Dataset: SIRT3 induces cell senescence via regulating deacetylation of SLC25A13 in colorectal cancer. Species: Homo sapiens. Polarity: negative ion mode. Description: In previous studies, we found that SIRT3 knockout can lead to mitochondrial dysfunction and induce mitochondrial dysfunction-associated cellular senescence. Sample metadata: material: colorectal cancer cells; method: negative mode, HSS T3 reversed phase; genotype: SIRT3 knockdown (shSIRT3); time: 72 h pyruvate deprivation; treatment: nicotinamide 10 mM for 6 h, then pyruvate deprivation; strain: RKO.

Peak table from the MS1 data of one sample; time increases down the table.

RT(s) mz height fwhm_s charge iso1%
158 296.0796 2.5e5 27 - -
158 661.9898 2.1e5 24 - -
158 172.8661 1.9e5 3 - -
158 238.9505 1.9e5 10 - -
158 110.0340 1.6e5 10 - -
158 606.5638 1.6e5 14 - -
159 101.0225 1.8e6 9 1 4
159 170.0441 4.2e5 24 - -
159 297.8684 1.9e5 10 - -
159 628.5551 1.8e5 13 - -
159 631.5292 1.8e5 30 - -
159 149.0074 1.6e5 5 - -
160 456.0736 6.9e5 44 - -
160 260.9326 3.2e5 11 - -
160 397.8873 2.2e5 11 - -
161 121.0276 1.6e6 106 - -
161 705.9963 1.6e6 63 - -
161 105.0174 5.5e5 45 - -
161 288.1189 5.4e5 16 - -
161 697.9647 3.4e5 67 - -
161 182.9894 2.9e5 11 - -
161 136.0382 2.7e5 40 - -
161 305.9304 2.3e5 11 - -
161 311.9347 2.1e5 9 - -
161 277.9354 2.0e5 7 - -
161 214.9271 1.6e5 12 - -
161 535.0346 1.6e5 17 - -
162 91.0018 1.2e6 89 - -
162 217.8640 2.6e5 10 - -
162 275.8440 2.4e5 9 - -
162 200.9637 2.3e5 33 - -
162 154.0491 1.9e5 5 - -
162 204.0320 1.7e5 15 - -
163 96.9582 1.7e6 15 - -
163 205.8381 4.5e5 7 - -
163 233.9291 2.5e5 19 - -
163 205.9343 2.0e5 22 - -
163 427.1385 1.9e5 11 - -
163 650.5159 1.8e5 12 - -
163 199.8978 1.6e5 6 - -
164 207.8351 4.0e5 7 - -
164 348.8577 2.6e5 27 - -
164 292.9304 2.3e5 9 - -
164 659.4862 2.3e5 16 - -
164 726.9709 2.2e5 20 - -
164 163.0230 2.1e5 24 - -
164 352.8524 2.0e5 14 - -
164 373.9851 1.7e5 12 - -
164 102.9468 1.7e5 17 - -
165 168.0648 9.0e5 13 1 13
165 302.0980 5.3e5 26 - -
165 707.9981 3.9e5 32 - -
165 307.8546 3.3e5 18 - -
165 224.9200 2.5e5 11 - -
165 194.9226 2.3e5 22 - -
165 224.8255 1.9e5 5 - -
165 154.0603 1.8e5 14 - -
165 709.9914 1.7e5 7 - -
165 696.9603 1.6e5 13 - -
165 222.8284 1.6e5 7 - -
166 195.8092 6.9e5 16 - -
166 352.4944 2.0e5 11 - -
166 179.9346 1.6e5 5 - -
167 197.8063 9.6e5 18 - -
167 199.8033 4.2e5 20 - -
167 402.9931 2.0e5 44 - -
167 150.0541 1.8e5 12 - -
168 96.8361 3.7e5 5 - -
168 610.0814 2.1e5 47 - -
168 625.0447 1.7e5 27 - -
169 103.9183 7.6e5 49 - -
169 241.8828 3.4e5 15 - -
169 243.8799 2.6e5 15 - -
169 279.8566 1.9e5 13 - -
169 105.9340 1.8e5 15 - -
169 87.9234 1.6e5 18 - -
170 121.0276 1.3e6 14 - -
170 142.0490 9.3e5 62 - -
170 277.8596 2.0e5 16 - -
171 164.0560 9.0e5 13 - -
172 565.0453 1.1e6 82 1 19
172 206.9137 7.6e5 20 - -
172 89.0253 2.5e5 18 - -
172 726.0292 1.7e5 20 - -
173 233.9454 3.8e5 23 - -
173 218.9430 2.0e5 21 - -
173 350.1078 1.9e5 15 - -
173 696.9638 1.8e5 27 - -
174 216.9426 1.4e6 21 - -
174 307.0323 4.7e5 21 - -
174 301.0240 2.7e5 19 - -
174 228.0500 2.4e5 11 - -
174 117.0131 2.3e5 11 - -
174 654.9868 1.6e5 23 - -
175 364.0806 1.5e6 14 1 13
175 251.9116 3.3e5 21 - -
175 117.0227 2.1e5 16 - -
175 746.9981 2.1e5 14 - -
177 302.0319 7.2e5 20 - -
177 456.5755 1.9e5 14 - -
